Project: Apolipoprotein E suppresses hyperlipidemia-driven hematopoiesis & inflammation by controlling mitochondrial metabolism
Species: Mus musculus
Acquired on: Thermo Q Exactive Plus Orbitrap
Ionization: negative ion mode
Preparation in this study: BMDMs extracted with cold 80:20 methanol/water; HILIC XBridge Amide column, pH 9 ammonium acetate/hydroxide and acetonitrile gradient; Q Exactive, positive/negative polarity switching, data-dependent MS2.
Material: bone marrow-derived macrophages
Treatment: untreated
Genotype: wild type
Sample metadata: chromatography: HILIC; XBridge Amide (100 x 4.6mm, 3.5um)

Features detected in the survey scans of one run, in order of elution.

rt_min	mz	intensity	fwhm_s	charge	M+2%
4.83	118.8995	6.9e4	36	-	-
4.83	139.1131	6.7e4	19	-	-
4.83	335.1718	5.1e4	15	-	-
4.86	115.0038	7.5e5	5	-	-
4.86	217.8785	5.1e5	15	-	-
4.86	219.8755	2.3e5	12	-	-
4.86	251.0525	1.4e5	36	-	-
4.86	269.2489	5.8e4	24	-	-
4.86	227.7939	5.7e4	31	-	-
4.86	96.0093	5.2e4	25	-	-
4.86	134.8521	4.9e4	17	-	-
4.89	73.0297	5.1e5	255	-	-
4.89	138.8903	2.0e5	22	-	-
4.89	194.8561	1.0e5	12	-	-
4.89	130.0592	1.0e5	15	-	-
4.89	66.0179	8.5e4	97	-	-
4.89	268.7791	7.4e4	29	-	-
4.89	176.8437	6.7e4	10	-	-
4.89	118.0300	5.9e4	24	-	-
4.89	197.8083	4.7e4	7	-	-
4.91	304.0266	9.8e5	56	-	-
4.91	132.9004	9.6e5	37	-	-
4.91	268.0497	2.3e5	53	-	-
4.91	134.8906	1.3e5	15	-	-
4.91	196.8536	1.0e5	10	-	-
4.91	134.9370	5.4e4	19	-	-
4.91	139.0515	5.0e4	27	-	-
4.94	216.8807	1.7e5	15	-	-
4.94	134.9003	1.5e5	27	-	-
4.94	218.8766	1.2e5	12	-	-
4.94	202.1532	1.1e5	54	-	-
4.94	153.8688	8.1e4	24	-	-
4.94	209.1186	7.1e4	73	-	-
4.94	192.8565	7.0e4	12	-	-
4.94	120.0569	5.2e4	12	-	-
4.94	134.9020	5.0e4	12	-	-
4.94	79.0305	4.2e4	17	-	-
4.97	197.0822	2.2e5	94	-	-
4.97	190.8596	1.2e5	14	-	-
4.97	137.0246	5.8e4	27	-	-
4.97	123.0454	5.5e4	14	-	-
4.97	155.8660	5.4e4	15	-	-
4.97	304.1152	4.4e4	19	-	-
5.00	134.8655	5.0e5	24	-	-
5.00	213.1136	4.3e5	70	-	-
5.00	169.8343	2.9e5	20	-	-
5.00	167.8371	2.7e5	20	-	-
5.00	135.9211	2.3e5	26	-	-
5.00	134.8896	1.5e5	19	-	-
5.00	171.8319	1.4e5	20	-	-
5.00	137.9181	8.5e4	20	-	-
5.00	154.0150	4.6e4	15	-	-
5.03	119.9471	2.7e5	31	-	-
5.03	136.8634	2.0e5	24	-	-
5.03	127.1131	1.3e5	34	-	-
5.03	135.0579	1.1e5	31	-	-
5.03	301.1045	1.0e5	46	-	-
5.03	270.7785	6.8e4	29	-	-
5.03	278.0008	5.2e4	20	-	-
5.06	132.8681	7.4e5	26	-	-
5.06	71.0140	6.0e5	37	-	-
5.06	211.0979	5.5e5	77	1	-
5.06	121.9442	1.2e5	31	-	-
5.06	122.0250	1.1e5	146	-	-
5.06	174.0856	1.0e5	58	-	-
5.06	235.1191	8.3e4	49	-	-
5.06	200.0931	7.6e4	22	-	-
5.06	132.0669	5.8e4	27	-	-
5.06	171.1102	5.8e4	29	-	-
5.06	119.0387	4.9e4	19	-	-
5.08	231.0626	7.5e4	12	-	-
5.08	287.2232	6.5e4	44	-	-
5.08	214.1169	5.6e4	31	-	-
5.11	167.1081	5.3e4	19	-	-
5.14	188.0568	6.5e4	49	-	-
5.17	247.0827	6.3e4	17	-	-
5.17	141.0225	6.1e4	10	-	-
5.17	137.0359	5.4e4	24	-	-
5.17	167.0385	4.5e4	14	-	-
5.20	114.9364	2.7e5	14	-	-
5.20	204.0436	1.3e5	22	-	-
5.20	269.0800	1.1e5	34	-	-
5.20	133.9920	8.4e4	22	-	-
5.20	150.0563	8.0e4	20	-	-
5.20	109.0408	6.5e4	80	-	-
5.20	241.0510	6.3e4	24	-	-
5.20	135.9453	5.6e4	42	-	-
5.23	333.0921	6.0e5	25	1	-
5.23	242.1765	5.7e5	25	1	-
5.23	183.0666	5.4e5	46	-	-
5.23	192.0491	2.8e5	22	-	-
5.23	116.0072	1.3e5	30	-	-
5.23	134.8907	7.9e4	17	-	-
5.23	121.9998	6.0e4	61	-	-
5.23	165.8376	6.0e4	44	-	-
5.23	268.0943	5.6e4	49	-	-
5.23	206.0406	5.0e4	12	-	-
5.23	128.0719	4.9e4	25	-	-
5.25	269.7461	8.2e4	34	-	-
5.25	119.0393	7.2e4	44	-	-
5.25	119.0316	7.0e4	17	-	-
5.25	121.0341	6.2e4	29	-	-
5.25	156.9858	5.8e4	30	-	-
5.25	172.0984	5.4e4	29	-	-
5.28	135.0454	1.1e6	51	-	-
5.28	257.1762	2.0e5	37	-	-
5.28	140.0719	8.8e4	65	-	-
5.28	314.7278	8.6e4	36	-	-
5.28	205.0873	8.4e4	71	-	-
5.28	309.1384	7.3e4	24	-	-
5.28	171.1106	7.0e4	14	-	-
5.28	154.0877	6.3e4	39	-	-
5.28	312.7290	5.4e4	31	-	-
5.28	173.1082	5.3e4	31	-	-
5.31	111.0201	6.3e5	37	-	-
5.31	267.0909	6.3e5	118	-	-
5.31	391.2862	3.5e5	17	1	-
5.31	255.1239	2.1e5	67	-	-
5.31	163.8967	1.4e5	36	-	-
5.31	418.0422	1.2e5	17	-	-
5.31	191.0717	1.1e5	51	-	-
5.31	451.3075	1.0e5	15	-	-
5.31	253.1061	9.2e4	32	-	-
5.31	267.9830	8.8e4	26	-	-
5.31	304.0524	8.7e4	63	-	-
5.31	285.0772	8.4e4	43	-	-
5.31	196.9945	7.2e4	32	-	-
5.31	184.0699	6.7e4	37	-	-
5.31	118.0301	5.7e4	29	-	-
5.31	225.1500	5.7e4	42	-	-
5.34	221.0822	1.8e5	75	-	-
5.34	151.0403	1.7e5	65	-	-
5.34	117.9289	1.4e5	44	-	-
5.34	244.1637	1.3e5	46	-	-
5.34	179.8446	1.0e5	20	-	-
5.34	181.8427	9.8e4	22	-	-
5.34	283.1193	8.9e4	99	-	-
5.34	171.0953	8.7e4	34	-	-
5.34	173.1106	8.3e4	54	-	-
5.34	413.1412	5.9e4	27	-	-
5.37	178.8444	9.4e5	24	-	-
5.37	180.8424	9.4e5	19	-	-
5.37	224.7631	3.0e5	34	-	-
5.37	321.0099	2.9e5	22	-	-
5.37	136.9914	2.0e5	128	-	-
5.37	165.8947	1.5e5	34	-	-
5.37	158.9116	1.4e5	15	-	-
5.37	269.1400	1.3e5	92	-	-
5.37	186.0775	1.1e5	49	-	-
5.37	247.9931	1.1e5	17	-	-
5.37	267.7481	1.0e5	37	-	-
5.37	136.0487	1.0e5	56	-	-
5.37	377.1647	9.2e4	32	-	-
5.37	249.9911	9.0e4	17	-	-
5.37	149.9869	7.4e4	41	-	-
5.37	289.1661	6.2e4	48	-	-
5.37	200.0027	6.2e4	37	-	-
5.37	224.0334	5.8e4	27	-	-
5.37	152.8517	5.6e4	22	-	-
5.37	176.8501	5.4e4	7	-	-
5.37	195.1029	5.1e4	25	-	-
5.37	316.7267	5.0e4	22	-	-
5.37	182.8108	4.9e4	20	-	-
5.37	154.9955	4.6e4	56	-	-
5.39	303.0491	6.8e5	109	-	-
5.39	243.1240	4.3e5	84	1	-
5.39	245.1760	2.7e5	63	1	-
5.39	277.0600	2.2e5	32	-	-
5.39	266.1612	1.8e5	60	-	-
5.39	269.9808	1.1e5	15	-	-
5.39	99.0816	9.4e4	60	-	-
5.39	211.0251	7.9e4	36	-	-
5.39	154.8496	6.8e4	38	-	-
5.39	365.1647	6.8e4	36	-	-
5.39	279.0570	6.4e4	30	-	-
5.39	315.1454	6.2e4	61	-	-
5.42	243.1604	8.2e5	53	-	-
5.42	322.9550	5.0e5	48	-	-
5.42	222.7651	3.8e5	34	-	-
5.42	323.0076	2.8e5	20	-	-
5.42	416.0229	2.2e5	109	-	-
5.42	259.7317	1.3e5	32	-	-
5.42	188.0649	1.0e5	124	-	-
5.42	273.2073	9.7e4	24	-	-
5.42	255.0644	8.8e4	46	-	-
5.42	232.1637	8.4e4	82	-	-
5.42	205.1600	7.0e4	73	-	-
5.42	267.0794	5.6e4	63	-	-
5.42	351.1486	5.6e4	15	-	-
5.45	188.1376	3.1e5	36	-	-
5.45	268.7398	2.2e5	37	-	-
5.45	213.7842	1.8e5	36	-	-
5.45	220.7671	1.8e5	34	-	-
5.45	257.7339	1.6e5	31	-	-
5.45	158.9118	1.2e5	15	-	-
5.45	215.7817	9.9e4	39	-	-
5.45	138.8756	8.5e4	51	-	-
5.45	211.7865	8.4e4	48	-	-
5.45	379.1801	7.5e4	42	-	-
5.45	121.0338	6.9e4	24	-	-
